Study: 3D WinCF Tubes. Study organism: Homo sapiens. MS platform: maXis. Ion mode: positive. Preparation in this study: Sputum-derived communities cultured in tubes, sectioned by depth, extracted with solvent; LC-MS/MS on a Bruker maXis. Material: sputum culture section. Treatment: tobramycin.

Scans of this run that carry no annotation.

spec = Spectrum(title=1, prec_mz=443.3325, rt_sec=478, m_z=[79.0465, 92.0521, 104.0993, 116.1059, 137.0772, 139.1049, 140.9232, 145.1001, 146.0499, 163.0210, 172.0308, 184.0703, 186.9799, 187.1430, 201.0719, 205.1857, 237.0236, 240.0296, 242.1284, 261.1463, 295.9864, 297.1675, 311.2923, 341.1568, 356.0541, 426.1772, 437.4707, 443.3298], I=[9, 7, 7, 8, 10, 10, 7, 13, 5, 9, 8, 6, 9, 7, 8, 6, 8, 7, 7, 7, 6, 8, 8, 8, 8, 7, 6, 100])

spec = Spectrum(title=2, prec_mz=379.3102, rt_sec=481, m_z=[104.0426, 119.0787, 121.1004, 133.0757, 134.0867, 148.1016, 175.0345, 176.1013, 182.0797, 183.0792, 184.0697, 194.1143, 194.1835, 197.9496, 198.1091, 214.1110, 235.1151, 236.2290, 245.0045, 254.1428, 262.0950, 264.2638, 281.8669, 291.0857, 311.3065, 364.3467, 376.2621, 379.3104], I=[8, 7, 9, 7, 9, 9, 6, 10, 12, 9, 12, 8, 7, 7, 8, 8, 7, 7, 6, 10, 11, 8, 10, 9, 8, 7, 7, 100])

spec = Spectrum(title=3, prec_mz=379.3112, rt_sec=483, m_z=[95.0440, 96.0720, 101.0711, 110.0938, 111.0380, 115.9926, 121.0978, 124.9912, 145.0859, 148.1085, 149.0932, 167.1049, 176.1037, 182.0821, 183.0900, 184.0717, 186.0706, 195.0916, 196.0858, 197.1088, 212.1251, 228.9712, 237.1404, 252.2450, 264.2664, 265.2790, 325.2109, 379.3102], I=[7, 8, 8, 10, 8, 6, 8, 13, 7, 12, 17, 6, 9, 10, 7, 17, 8, 8, 7, 9, 12, 9, 6, 8, 19, 7, 7, 100])

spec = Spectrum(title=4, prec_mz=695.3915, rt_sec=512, m_z=[86.0940, 184.0706, 185.0768, 201.0863, 205.1319, 315.9856, 419.2464, 421.2554, 422.2597, 485.3127, 491.3616, 493.3774, 506.3548, 510.4605, 528.3550, 535.4703, 542.1101, 552.4572, 575.3980, 583.0911, 587.7613, 626.3807, 638.4583, 652.2798, 654.4393, 692.4914, 692.6013, 695.3915], I=[14, 32, 13, 12, 10, 13, 12, 10, 10, 13, 10, 12, 13, 10, 12, 9, 18, 12, 11, 12, 10, 10, 12, 10, 10, 10, 13, 100])

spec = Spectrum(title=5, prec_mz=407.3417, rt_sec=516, m_z=[48.0032, 89.0538, 98.9775, 124.9951, 131.0835, 145.0427, 182.0820, 183.0822, 184.0711, 185.0713, 195.0889, 197.1311, 200.1513, 235.0938, 236.2015, 264.2685, 288.2067, 305.2961, 307.2117, 308.2216, 309.8002, 323.0671, 335.2276, 338.7930, 386.1631, 392.3480, 405.3613, 407.3415], I=[2, 2, 2, 2, 2, 2, 13, 2, 8, 4, 8, 2, 2, 2, 2, 3, 2, 2, 2, 2, 2, 2, 2, 2, 2, 2, 2, 100])

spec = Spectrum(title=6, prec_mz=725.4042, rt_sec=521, m_z=[89.1032, 124.9932, 164.0039, 177.1579, 177.9660, 184.0715, 185.0705, 198.1426, 238.9314, 262.1561, 265.2583, 305.2821, 337.2715, 392.2942, 426.2554, 467.2570, 510.4419, 519.3595, 542.4899, 543.4905, 550.4865, 550.5284, 551.5099, 581.2310, 585.4977, 638.3047, 659.2889, 666.4813], I=[11, 12, 12, 12, 11, 100, 19, 11, 11, 11, 11, 12, 16, 12, 11, 10, 11, 13, 14, 13, 11, 11, 10, 12, 11, 11, 36, 15])

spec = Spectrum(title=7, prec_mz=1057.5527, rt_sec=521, m_z=[184.0989, 227.1231, 264.2653, 328.0957, 353.1569, 396.3783, 418.2958, 419.2933, 421.2562, 421.3120, 421.3487, 422.2582, 423.2615, 423.3751, 443.2693, 580.3527, 580.9275, 605.5399, 659.2734, 662.6310, 757.5502, 782.5889, 783.5662, 783.6058, 808.5808, 811.5908, 851.6757, 881.7019], I=[8, 10, 8, 9, 10, 11, 22, 9, 100, 11, 10, 33, 9, 9, 10, 9, 8, 9, 14, 15, 9, 10, 10, 9, 8, 9, 9, 8])

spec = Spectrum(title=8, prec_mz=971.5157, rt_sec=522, m_z=[223.0925, 265.2680, 320.7415, 335.2175, 336.0870, 336.1731, 336.2202, 337.1739, 337.2234, 508.3511, 581.2629, 602.2537, 605.5609, 628.5909, 630.3813, 630.5511, 637.3044, 638.3043, 659.2871, 659.4010, 660.2922, 660.3521, 724.4877, 751.5219, 782.5894, 783.5582, 811.5964, 836.6017], I=[5, 4, 5, 100, 6, 7, 9, 4, 8, 4, 4, 4, 4, 6, 4, 4, 6, 6, 38, 4, 17, 6, 4, 4, 5, 5, 5, 4])

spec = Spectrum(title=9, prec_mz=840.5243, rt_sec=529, m_z=[65.9462, 86.0865, 88.8886, 124.9056, 146.9742, 146.9979, 184.0394, 184.0702, 185.0728, 231.1266, 246.1256, 257.1046, 262.0593, 267.2659, 321.9492, 339.2024, 468.3701, 580.5315, 654.6311, 659.6556, 723.4948, 725.4933, 752.4944, 752.9659, 782.5623, 783.5662, 785.5630, 802.4923], I=[6, 5, 5, 5, 5, 5, 5, 100, 7, 5, 6, 5, 5, 5, 5, 5, 5, 7, 8, 5, 5, 6, 9, 5, 12, 13, 6, 5])

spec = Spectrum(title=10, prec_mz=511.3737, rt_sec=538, m_z=[91.0489, 107.0820, 119.0419, 146.0573, 147.1108, 168.0829, 174.1228, 175.1068, 175.1277, 193.1192, 202.1201, 203.1257, 204.1024, 220.1330, 221.1162, 221.1345, 230.1155, 231.1161, 243.2528, 248.1262, 249.1293, 266.1370, 267.1396, 284.2883, 304.1873, 322.2031, 508.5446, 509.5499], I=[7, 7, 7, 7, 12, 8, 13, 19, 9, 8, 71, 10, 17, 35, 11, 12, 20, 12, 7, 100, 18, 61, 27, 10, 13, 7, 26, 13])

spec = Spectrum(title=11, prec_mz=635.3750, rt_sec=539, m_z=[136.0574, 184.0700, 187.0805, 209.0680, 218.1526, 223.0983, 233.1409, 269.0990, 270.1140, 291.0810, 328.2253, 351.1074, 379.3027, 404.2051, 411.1367, 450.3999, 463.2340, 468.1252, 489.2832, 493.3943, 520.2888, 523.2444, 573.3807, 575.3549, 578.7063, 632.4136, 633.4099, 635.3741], I=[19, 41, 17, 16, 16, 18, 17, 16, 18, 18, 16, 20, 16, 16, 21, 18, 44, 18, 17, 16, 17, 19, 20, 34, 17, 48, 50, 100])

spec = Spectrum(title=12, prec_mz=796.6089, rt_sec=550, m_z=[86.0931, 124.9918, 137.0913, 146.9771, 159.1156, 184.0708, 185.0741, 194.9989, 215.1478, 339.2871, 341.3004, 388.2049, 535.4330, 538.4225, 592.5610, 615.6011, 635.5015, 650.6100, 655.5737, 735.4655, 735.5319, 737.5305, 738.4836, 738.5213, 794.4916, 794.5550, 794.6157, 796.6052], I=[8, 8, 5, 12, 6, 100, 19, 8, 5, 5, 9, 5, 8, 6, 5, 5, 6, 6, 8, 6, 6, 6, 11, 5, 8, 6, 5, 7])

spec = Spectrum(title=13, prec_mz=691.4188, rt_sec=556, m_z=[92.9298, 123.1083, 139.0324, 168.0391, 184.0697, 199.1234, 211.0562, 220.1865, 231.9680, 261.1499, 280.1344, 283.1134, 286.2461, 296.2263, 342.1641, 353.2208, 411.3872, 415.1819, 428.1787, 535.7877, 537.3348, 547.4800, 553.5228, 585.3925, 627.5055, 688.4870, 689.6119, 691.4192], I=[9, 9, 7, 10, 23, 12, 8, 8, 8, 9, 9, 9, 9, 9, 7, 9, 9, 9, 8, 9, 8, 8, 8, 7, 7, 21, 9, 100])

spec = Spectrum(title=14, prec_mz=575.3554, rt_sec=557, m_z=[79.0484, 93.0659, 100.0724, 125.0526, 141.0981, 160.0776, 164.1450, 184.0748, 205.0801, 248.1982, 251.0930, 251.1382, 282.2779, 291.0844, 295.1154, 351.1392, 355.3573, 375.2106, 405.2216, 461.2971, 463.2266, 515.3301, 516.3293, 531.3524, 554.3932, 572.3898, 573.4368, 575.3541], I=[19, 18, 17, 14, 21, 12, 14, 16, 14, 12, 34, 13, 13, 21, 14, 14, 16, 13, 15, 13, 51, 30, 13, 14, 17, 13, 13, 100])

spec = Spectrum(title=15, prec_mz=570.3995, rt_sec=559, m_z=[104.0712, 124.9483, 128.0584, 143.1033, 149.0543, 153.0514, 156.1311, 162.1267, 170.1332, 177.0845, 205.0837, 206.0877, 212.8162, 213.0656, 223.0972, 233.0775, 251.0908, 251.1181, 252.0903, 269.0974, 271.0992, 284.2925, 286.3138, 380.3577, 390.7244, 451.4018, 465.3224, 531.3427], I=[11, 10, 8, 11, 11, 8, 9, 8, 8, 8, 16, 8, 10, 9, 12, 16, 100, 12, 33, 11, 9, 8, 8, 8, 9, 8, 10, 14])

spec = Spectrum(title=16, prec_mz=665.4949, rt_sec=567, m_z=[98.0521, 116.0803, 121.0566, 127.0814, 144.0699, 151.1436, 184.0691, 228.1326, 264.2673, 265.2649, 268.2617, 280.2273, 281.1099, 282.2776, 310.1291, 340.1774, 351.1090, 385.3665, 409.2487, 438.1740, 439.1881, 521.5044, 523.4703, 524.4693, 662.4879, 663.4282, 663.4769, 665.4944], I=[12, 12, 12, 13, 16, 15, 22, 15, 29, 13, 14, 15, 14, 13, 12, 14, 18, 12, 12, 12, 12, 29, 55, 25, 17, 20, 12, 100])

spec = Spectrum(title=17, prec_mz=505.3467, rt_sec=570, m_z=[93.0657, 105.0344, 109.0989, 134.0980, 135.1105, 150.1382, 154.0781, 168.0311, 189.1607, 195.0958, 204.0907, 223.1309, 256.2639, 259.1647, 281.1462, 282.2840, 284.2876, 330.8630, 335.0052, 339.1402, 391.1999, 392.2057, 393.2237, 430.5299, 445.3556, 503.3300, 503.4414, 505.3463], I=[20, 21, 17, 17, 20, 20, 21, 15, 16, 19, 20, 18, 30, 16, 20, 17, 15, 17, 18, 22, 25, 16, 69, 17, 21, 18, 16, 100])

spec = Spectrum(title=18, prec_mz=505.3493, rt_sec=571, m_z=[98.9776, 145.1027, 158.1518, 183.1105, 185.0795, 191.2007, 198.1445, 242.2742, 256.2640, 266.1886, 282.0942, 284.3188, 320.8629, 347.8984, 391.2036, 392.2340, 393.2298, 394.2234, 406.3828, 406.9240, 423.2242, 446.3470, 450.2740, 462.2820, 463.3426, 463.4196, 503.2952, 505.3478], I=[26, 16, 15, 15, 20, 17, 18, 19, 20, 20, 17, 24, 16, 20, 15, 18, 15, 28, 23, 18, 15, 15, 16, 16, 15, 16, 16, 100])

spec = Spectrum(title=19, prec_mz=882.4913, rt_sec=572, m_z=[126.1598, 166.0633, 184.0675, 204.0911, 262.9294, 266.1919, 271.9536, 283.0154, 283.9976, 290.9299, 292.2436, 303.9899, 305.9769, 455.3712, 457.2258, 465.3558, 573.4683, 578.5254, 579.5309, 603.5369, 605.5497, 629.4640, 688.4901, 690.6564, 782.5579, 821.5015, 879.6948, 882.4884], I=[16, 13, 40, 12, 14, 14, 14, 13, 16, 14, 12, 24, 100, 15, 14, 13, 14, 14, 18, 19, 17, 13, 13, 14, 21, 13, 14, 42])

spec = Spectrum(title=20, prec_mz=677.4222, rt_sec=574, m_z=[95.0807, 132.0937, 184.0638, 213.1230, 251.1662, 264.2556, 279.2032, 280.2682, 299.1034, 323.9894, 342.0129, 344.2075, 381.2138, 393.1455, 493.3900, 495.2720, 496.2663, 523.2809, 533.4143, 534.4187, 537.4885, 551.3268, 617.4089, 617.5187, 618.4142, 674.4689, 675.7488, 677.4264], I=[14, 15, 14, 15, 24, 14, 14, 25, 15, 14, 15, 16, 14, 15, 16, 27, 14, 15, 26, 18, 17, 33, 38, 17, 20, 18, 14, 100])

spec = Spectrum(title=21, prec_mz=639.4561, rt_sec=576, m_z=[98.0578, 101.0655, 186.0539, 229.1275, 234.1473, 256.1295, 257.1284, 262.1448, 263.1440, 274.1397, 274.8026, 280.1530, 284.1190, 292.1532, 293.1619, 302.1366, 303.1366, 320.1458, 321.1516, 322.1574, 330.2024, 335.1979, 340.1706, 376.2128, 377.2109, 377.2802, 477.3166, 577.4583], I=[13, 10, 10, 10, 65, 36, 13, 31, 14, 32, 10, 100, 13, 14, 17, 14, 13, 99, 37, 14, 18, 19, 12, 12, 14, 13, 26, 14])

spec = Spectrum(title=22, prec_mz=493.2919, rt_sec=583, m_z=[85.0934, 93.0620, 133.9693, 135.1061, 161.1305, 179.0976, 184.0666, 213.1086, 239.9527, 252.2575, 266.2989, 296.2876, 361.3099, 362.3120, 403.3055, 417.3351, 421.3121, 434.3127, 444.8067, 449.3166, 462.4868, 473.4868, 478.2699, 480.1759, 490.4890, 491.2201, 491.4096, 491.5286], I=[100, 96, 62, 67, 49, 52, 52, 29, 66, 41, 73, 60, 34, 73, 62, 50, 35, 60, 52, 49, 43, 59, 51, 61, 48, 37, 33, 46])

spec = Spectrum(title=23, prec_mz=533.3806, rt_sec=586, m_z=[101.0658, 105.0651, 134.1143, 141.0979, 164.1016, 191.1923, 202.1559, 225.1310, 234.1133, 239.1528, 251.1222, 282.2725, 284.2926, 325.7308, 331.1672, 348.1021, 362.1981, 401.2255, 409.2487, 412.5004, 413.2691, 419.2867, 430.3777, 495.2983, 496.2968, 513.3159, 530.4996, 533.3780], I=[23, 18, 22, 19, 18, 16, 18, 22, 19, 20, 19, 24, 40, 16, 16, 18, 19, 19, 16, 18, 18, 16, 17, 100, 22, 18, 20, 79])

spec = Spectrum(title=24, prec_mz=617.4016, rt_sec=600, m_z=[105.0671, 121.1006, 131.0266, 138.0495, 151.0825, 175.1108, 184.0719, 189.0816, 211.0878, 232.2161, 237.0852, 282.2675, 335.2311, 391.3483, 393.1442, 444.8611, 505.2716, 505.3412, 506.2811, 521.3502, 530.3759, 555.5632, 558.4814, 562.3260, 614.5064, 615.4752, 615.5706, 617.4019], I=[18, 12, 12, 18, 11, 13, 16, 16, 18, 12, 13, 15, 14, 12, 15, 11, 24, 13, 21, 14, 13, 13, 15, 13, 15, 23, 75, 100])

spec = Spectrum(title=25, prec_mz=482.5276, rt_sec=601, m_z=[101.0650, 102.0688, 104.0384, 109.1051, 113.1242, 160.0622, 176.1012, 194.1141, 204.0936, 222.1095, 226.2454, 230.1636, 254.2793, 255.2815, 256.2428, 256.2626, 258.2722, 284.0168, 339.1586, 342.2959, 374.2440, 391.3059, 420.4553, 464.5186, 465.5137, 480.5477, 480.6679, 482.5263], I=[10, 10, 8, 10, 11, 10, 10, 9, 10, 13, 9, 9, 26, 9, 10, 9, 14, 9, 10, 9, 10, 17, 12, 15, 11, 39, 11, 100])

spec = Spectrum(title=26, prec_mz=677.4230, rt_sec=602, m_z=[177.0850, 195.1004, 227.1278, 235.0919, 237.0722, 239.0896, 240.0899, 257.1012, 265.2712, 279.0855, 280.0911, 291.1580, 297.0946, 314.1692, 319.1556, 319.2337, 337.1628, 353.1597, 425.2904, 441.2500, 507.2834, 568.3117, 617.4006, 674.4528, 675.4600, 675.5264, 675.5872, 677.4254], I=[18, 23, 11, 19, 19, 30, 18, 24, 11, 47, 18, 11, 16, 12, 13, 11, 16, 20, 13, 11, 12, 13, 30, 19, 30, 14, 11, 100])

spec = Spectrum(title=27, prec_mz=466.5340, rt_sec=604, m_z=[96.0487, 105.0672, 123.1149, 125.0748, 130.0592, 164.1017, 184.0695, 189.1229, 197.1396, 211.1430, 212.1986, 217.9446, 242.2809, 247.0252, 254.2762, 291.7613, 313.2952, 322.3460, 325.2080, 340.8894, 344.7578, 417.3762, 423.3511, 441.2925, 457.3588, 464.2246, 464.4216, 466.5332], I=[11, 9, 9, 11, 11, 13, 8, 8, 12, 8, 9, 11, 12, 8, 10, 9, 9, 10, 8, 11, 10, 10, 8, 13, 10, 12, 23, 100])

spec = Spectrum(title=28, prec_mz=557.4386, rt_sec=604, m_z=[98.9776, 124.0808, 132.0984, 133.0782, 144.9328, 149.0153, 157.1509, 162.0455, 162.9906, 184.8849, 199.1235, 269.1352, 298.3068, 310.1715, 311.2262, 311.2893, 340.1851, 363.1680, 369.3348, 372.9998, 397.2302, 411.3309, 433.2078, 476.4117, 497.4659, 519.3557, 549.9324, 557.4408], I=[4, 5, 5, 5, 4, 4, 6, 4, 5, 4, 6, 4, 6, 4, 4, 4, 4, 5, 4, 5, 5, 5, 5, 5, 4, 5, 5, 100])

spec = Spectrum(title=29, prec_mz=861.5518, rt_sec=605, m_z=[184.0727, 205.1191, 267.1228, 415.1745, 416.1821, 471.2385, 472.2424, 472.3189, 527.3014, 528.3046, 563.2269, 564.2284, 581.2396, 582.2406, 583.2445, 583.3683, 619.2937, 620.2941, 637.3038, 675.3515, 676.3552, 693.3718, 731.4219, 732.4289, 788.4772, 858.5300, 859.5391, 861.5488], I=[8, 7, 10, 100, 22, 84, 37, 7, 94, 33, 19, 13, 51, 19, 10, 10, 22, 9, 17, 27, 10, 14, 26, 11, 8, 10, 8, 11])

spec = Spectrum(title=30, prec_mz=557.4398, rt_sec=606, m_z=[95.0790, 102.0670, 112.0614, 120.0746, 157.1161, 158.0969, 167.0794, 211.0709, 219.1349, 234.2323, 236.1286, 239.1747, 249.1168, 252.2611, 279.0477, 285.0033, 286.1757, 361.1594, 361.2236, 424.7390, 432.6951, 434.9308, 443.2450, 486.3778, 539.5124, 554.5292, 554.5714, 557.4407], I=[10, 10, 7, 10, 8, 10, 11, 8, 10, 10, 7, 12, 8, 8, 12, 11, 8, 7, 8, 8, 10, 7, 10, 8, 10, 11, 7, 100])

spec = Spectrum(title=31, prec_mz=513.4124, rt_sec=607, m_z=[99.1121, 138.1337, 153.0486, 184.0639, 202.0994, 202.1503, 233.1624, 255.2915, 255.7458, 279.2367, 283.2571, 286.3041, 335.2277, 339.2469, 342.3074, 367.2592, 385.3159, 413.2923, 415.7125, 426.7935, 447.4899, 476.1250, 497.5896, 507.0212, 510.5620, 511.4128, 511.5744, 513.4119], I=[5, 3, 3, 3, 4, 3, 3, 3, 3, 3, 3, 3, 4, 3, 3, 3, 3, 3, 3, 4, 3, 4, 3, 4, 19, 3, 7, 100])

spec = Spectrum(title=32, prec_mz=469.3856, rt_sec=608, m_z=[95.0575, 149.0320, 171.0752, 184.8846, 234.8133, 240.2699, 254.2853, 261.7699, 264.2717, 270.2364, 288.2368, 340.0819, 356.0992, 368.3492, 396.8968, 408.4647, 414.6549, 450.4341, 451.2024, 463.5174, 463.6629, 465.8785, 466.2820, 466.4279, 466.5326, 467.3772, 467.5398, 469.3860], I=[2, 2, 2, 2, 2, 2, 2, 2, 2, 2, 3, 1, 1, 1, 1, 2, 2, 2, 1, 1, 2, 2, 2, 2, 21, 2, 12, 100])

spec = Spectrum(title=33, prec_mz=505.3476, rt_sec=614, m_z=[130.1156, 141.0484, 151.0091, 155.1089, 200.8577, 228.2136, 256.2598, 263.2160, 268.0206, 268.7078, 270.3134, 281.0934, 284.2978, 294.9477, 302.9628, 324.3186, 325.3254, 359.2873, 363.2394, 377.3386, 396.2556, 422.9824, 445.3349, 458.2981, 462.3712, 467.4073, 503.4109, 505.3547], I=[61, 53, 52, 45, 45, 42, 100, 52, 55, 67, 61, 86, 60, 43, 51, 57, 57, 40, 43, 58, 58, 39, 38, 42, 46, 39, 39, 74])

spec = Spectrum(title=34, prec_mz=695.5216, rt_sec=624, m_z=[123.9439, 182.0782, 183.0627, 214.1671, 229.1370, 234.0869, 246.1456, 247.1572, 252.0945, 256.1362, 265.0994, 274.1429, 282.2821, 292.1538, 302.1422, 320.1494, 321.1559, 322.1551, 338.1586, 376.2133, 394.2242, 479.2854, 506.3405, 575.3331, 632.4556, 692.4717, 693.4913, 693.6083], I=[7, 6, 5, 5, 5, 5, 6, 9, 6, 12, 5, 10, 5, 11, 22, 100, 15, 8, 5, 10, 10, 5, 5, 5, 5, 22, 5, 5])

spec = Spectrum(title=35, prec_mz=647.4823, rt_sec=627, m_z=[110.1002, 125.0948, 134.0868, 150.0508, 184.0713, 205.0749, 207.0983, 226.9454, 247.1283, 261.1467, 264.2671, 264.3076, 265.2651, 279.1205, 282.2789, 295.1120, 335.2155, 335.2679, 337.0027, 338.2409, 466.5316, 473.2883, 490.3751, 491.3440, 519.3673, 569.3581, 644.6102, 647.4851], I=[11, 10, 8, 8, 10, 9, 8, 10, 8, 9, 11, 9, 10, 9, 9, 11, 17, 8, 10, 8, 9, 8, 11, 10, 12, 8, 13, 100])

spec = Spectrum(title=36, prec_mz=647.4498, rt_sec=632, m_z=[85.0953, 95.0789, 113.0694, 136.0946, 170.1692, 202.2097, 227.0591, 263.2776, 264.2641, 277.1280, 282.2821, 335.2175, 384.9571, 391.2472, 405.1899, 423.1983, 424.2002, 435.8346, 494.3447, 517.3160, 535.3237, 536.3367, 537.3243, 538.3304, 632.6298, 644.5998, 645.4680, 647.4473], I=[6, 6, 7, 5, 6, 6, 5, 5, 18, 5, 8, 9, 5, 8, 7, 8, 6, 5, 5, 7, 32, 11, 8, 7, 7, 5, 10, 100])

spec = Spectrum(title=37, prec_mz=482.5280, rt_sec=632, m_z=[85.0916, 109.0949, 129.0860, 141.1571, 177.1132, 226.2516, 230.2424, 254.2834, 255.2803, 258.2763, 260.2896, 281.1133, 282.3146, 284.2919, 286.3083, 287.3131, 300.3151, 323.1458, 324.3655, 326.2965, 326.7007, 336.3898, 337.3591, 362.1381, 464.5250, 465.5101, 480.5553, 482.5285], I=[11, 10, 12, 17, 16, 12, 11, 30, 26, 21, 10, 10, 26, 13, 18, 12, 15, 11, 14, 29, 11, 10, 10, 10, 33, 25, 54, 100])

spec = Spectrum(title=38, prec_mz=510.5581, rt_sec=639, m_z=[80.9421, 85.0220, 140.0681, 148.9352, 163.1430, 181.0450, 186.1954, 222.1051, 254.2935, 255.1137, 256.2624, 307.1818, 312.8027, 325.2469, 329.1736, 403.3110, 431.3084, 450.3246, 463.4239, 467.3134, 469.3374, 470.3269, 492.5423, 494.5437, 496.4464, 502.5196, 508.5519, 510.5562], I=[15, 20, 12, 14, 12, 14, 12, 10, 12, 13, 11, 17, 12, 12, 14, 10, 13, 11, 10, 13, 31, 11, 12, 12, 12, 15, 95, 100])

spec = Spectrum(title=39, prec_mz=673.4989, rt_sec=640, m_z=[87.0372, 101.0730, 121.1090, 151.0359, 168.1471, 170.0237, 171.1168, 177.1024, 185.1197, 213.0736, 257.1653, 317.2973, 327.8723, 334.2053, 339.2866, 361.2265, 391.2460, 392.2452, 396.9838, 415.1731, 505.3925, 519.3682, 533.4501, 670.4673, 671.4833, 671.5707, 671.6400, 673.4938], I=[9, 17, 10, 10, 10, 11, 9, 9, 13, 9, 10, 10, 9, 10, 10, 9, 20, 9, 10, 9, 11, 9, 10, 10, 100, 9, 14, 79])

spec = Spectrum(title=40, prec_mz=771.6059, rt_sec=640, m_z=[81.0583, 86.1012, 97.0330, 107.0776, 123.1169, 125.0701, 130.0974, 133.0848, 164.0053, 184.0698, 185.0748, 189.0760, 190.1107, 195.0014, 266.2530, 334.1762, 343.3522, 359.0310, 371.0858, 440.3943, 515.3734, 605.5526, 627.5405, 753.6046, 756.5594, 757.5531, 768.6390, 771.6091], I=[5, 7, 5, 5, 6, 5, 5, 8, 11, 100, 5, 6, 5, 5, 5, 5, 5, 5, 5, 5, 5, 5, 5, 5, 15, 7, 5, 22])

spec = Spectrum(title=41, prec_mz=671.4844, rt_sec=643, m_z=[121.1025, 135.1083, 195.1431, 261.2170, 264.2672, 282.2759, 283.2919, 285.0395, 290.9770, 311.2879, 323.2312, 333.2034, 334.0346, 334.2017, 335.2142, 339.2742, 342.2960, 389.2258, 389.3491, 393.2104, 415.3149, 461.3372, 533.4495, 536.5003, 668.5814, 669.4682, 669.6236, 671.4833], I=[15, 15, 15, 14, 26, 20, 14, 13, 12, 14, 12, 17, 13, 22, 13, 14, 13, 17, 13, 12, 15, 16, 17, 15, 12, 13, 16, 100])

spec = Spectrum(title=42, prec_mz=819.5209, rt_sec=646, m_z=[95.0807, 117.0848, 135.1130, 169.1023, 177.1131, 183.0646, 184.0701, 185.0707, 186.0742, 194.1143, 244.1681, 249.1634, 275.1953, 283.1233, 323.1130, 380.1915, 455.3113, 492.3441, 562.3732, 585.0600, 638.6082, 657.4932, 756.5336, 759.5025, 816.5690, 816.6484, 817.5591, 819.5206], I=[11, 13, 10, 11, 13, 13, 45, 10, 15, 11, 11, 13, 11, 12, 13, 10, 12, 13, 11, 10, 12, 12, 14, 11, 20, 12, 36, 100])

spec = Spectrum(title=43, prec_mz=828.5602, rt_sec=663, m_z=[148.0826, 184.0712, 205.1578, 207.9118, 223.0871, 268.1288, 276.1928, 277.1067, 289.1327, 295.1197, 306.9843, 334.1656, 335.1579, 352.1724, 353.1739, 412.2012, 447.8651, 464.2964, 519.3427, 525.8820, 631.4615, 638.4491, 657.5001, 768.5391, 768.5765, 825.5972, 826.5939, 828.5623], I=[7, 29, 8, 7, 7, 7, 7, 11, 8, 10, 7, 12, 7, 14, 8, 8, 8, 11, 7, 7, 7, 7, 9, 8, 9, 9, 10, 100])

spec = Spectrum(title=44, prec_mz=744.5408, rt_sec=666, m_z=[118.0835, 119.0836, 124.0081, 124.9286, 138.9838, 151.0930, 163.1437, 184.0710, 210.0734, 213.0804, 232.7598, 251.0894, 252.0955, 252.1640, 263.2335, 308.1454, 309.1756, 599.4987, 601.5134, 603.5328, 605.5537, 606.5473, 616.5760, 631.4026, 637.3110, 676.5250, 742.5280, 744.5395], I=[13, 17, 15, 13, 16, 15, 15, 72, 13, 14, 14, 34, 25, 15, 16, 18, 16, 15, 14, 29, 29, 21, 14, 15, 14, 23, 38, 100])

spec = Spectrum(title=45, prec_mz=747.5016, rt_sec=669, m_z=[184.0714, 205.0830, 223.0945, 233.0786, 251.0906, 252.0915, 253.1010, 269.1003, 270.1059, 381.2259, 463.2265, 575.3525, 603.5316, 605.5531, 606.5541, 632.4169, 634.4275, 635.3926, 636.3812, 687.4778, 688.4843, 689.5229, 709.3730, 743.5289, 744.5366, 744.6329, 745.5430, 747.5018], I=[14, 3, 4, 6, 44, 8, 3, 13, 4, 5, 3, 5, 3, 13, 3, 3, 3, 3, 3, 8, 6, 3, 5, 9, 20, 3, 11, 100])

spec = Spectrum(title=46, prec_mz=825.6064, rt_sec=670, m_z=[101.0651, 103.0739, 156.0715, 200.9261, 259.1850, 272.1231, 283.1162, 284.1283, 286.1391, 288.2041, 293.1081, 295.1175, 306.1729, 316.1587, 334.1642, 335.1688, 350.1569, 352.1765, 353.1815, 374.1563, 375.1613, 392.1718, 409.2822, 448.2526, 524.3232, 534.3864, 823.6437, 825.6143], I=[37, 17, 17, 21, 15, 15, 15, 17, 26, 17, 15, 32, 21, 32, 100, 29, 31, 51, 17, 23, 20, 29, 15, 18, 16, 16, 15, 31])

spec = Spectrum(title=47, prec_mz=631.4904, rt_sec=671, m_z=[85.0973, 136.1158, 177.0820, 181.1605, 191.0693, 198.8575, 200.9627, 255.0539, 264.2656, 317.1782, 318.1525, 319.1852, 319.2228, 327.1757, 346.7841, 357.2793, 375.2473, 405.2144, 449.3813, 467.5465, 539.3286, 540.4741, 628.2581, 628.4833, 629.4769, 629.5300, 629.6750, 631.4875], I=[11, 10, 12, 12, 11, 14, 13, 11, 12, 10, 11, 14, 20, 12, 13, 11, 11, 10, 13, 12, 17, 10, 11, 11, 100, 23, 12, 86])

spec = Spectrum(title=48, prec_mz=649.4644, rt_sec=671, m_z=[149.0564, 167.0656, 169.0895, 177.0510, 195.0641, 213.0719, 214.0753, 242.2895, 264.2716, 282.2752, 293.7849, 339.2871, 405.1743, 405.2033, 423.1982, 477.3208, 478.3248, 535.3219, 536.3251, 537.3372, 538.3297, 539.3362, 588.5340, 589.4438, 590.4421, 646.6295, 647.4493, 649.4630], I=[4, 7, 5, 5, 6, 41, 6, 4, 6, 7, 4, 5, 4, 5, 6, 13, 6, 30, 15, 18, 10, 5, 5, 16, 12, 4, 100, 95])

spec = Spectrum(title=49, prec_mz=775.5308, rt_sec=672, m_z=[121.0589, 124.9969, 164.9941, 184.0696, 185.0731, 194.9955, 207.0152, 207.1353, 216.1550, 236.0946, 252.0879, 262.2657, 293.2127, 309.0967, 339.2827, 381.1636, 403.1910, 465.2698, 532.3190, 555.4464, 657.5038, 721.5145, 758.5795, 771.6023, 772.5700, 772.6155, 773.5919, 775.5374], I=[8, 13, 7, 100, 6, 12, 8, 7, 7, 6, 8, 8, 7, 8, 8, 10, 6, 7, 7, 9, 7, 8, 6, 15, 11, 10, 12, 31])

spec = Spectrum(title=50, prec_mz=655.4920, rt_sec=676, m_z=[90.9742, 121.0965, 133.0787, 133.0944, 147.0758, 149.1273, 179.0903, 205.1524, 225.0729, 244.0418, 280.1253, 284.7925, 296.2238, 318.1670, 339.2811, 351.2259, 352.2363, 373.2467, 375.2515, 380.3210, 524.5982, 539.3428, 545.3425, 577.6144, 589.5475, 589.6682, 653.4907, 655.4944], I=[10, 9, 9, 9, 7, 9, 9, 7, 16, 10, 8, 8, 7, 10, 8, 7, 8, 9, 11, 9, 8, 9, 7, 7, 12, 8, 8, 100])

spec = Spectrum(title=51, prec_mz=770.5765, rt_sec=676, m_z=[130.0799, 147.0107, 158.9583, 164.0078, 184.0708, 185.0260, 194.9979, 213.1124, 279.0938, 301.2711, 307.0811, 308.0846, 337.2629, 341.3089, 345.1095, 381.2388, 398.9368, 425.3015, 441.2520, 493.3701, 517.3432, 599.5080, 628.5506, 631.4789, 633.4372, 642.5162, 657.5114, 770.5682], I=[11, 11, 11, 24, 100, 11, 28, 11, 17, 12, 27, 18, 11, 11, 12, 11, 12, 12, 11, 12, 11, 11, 16, 15, 11, 11, 13, 16])
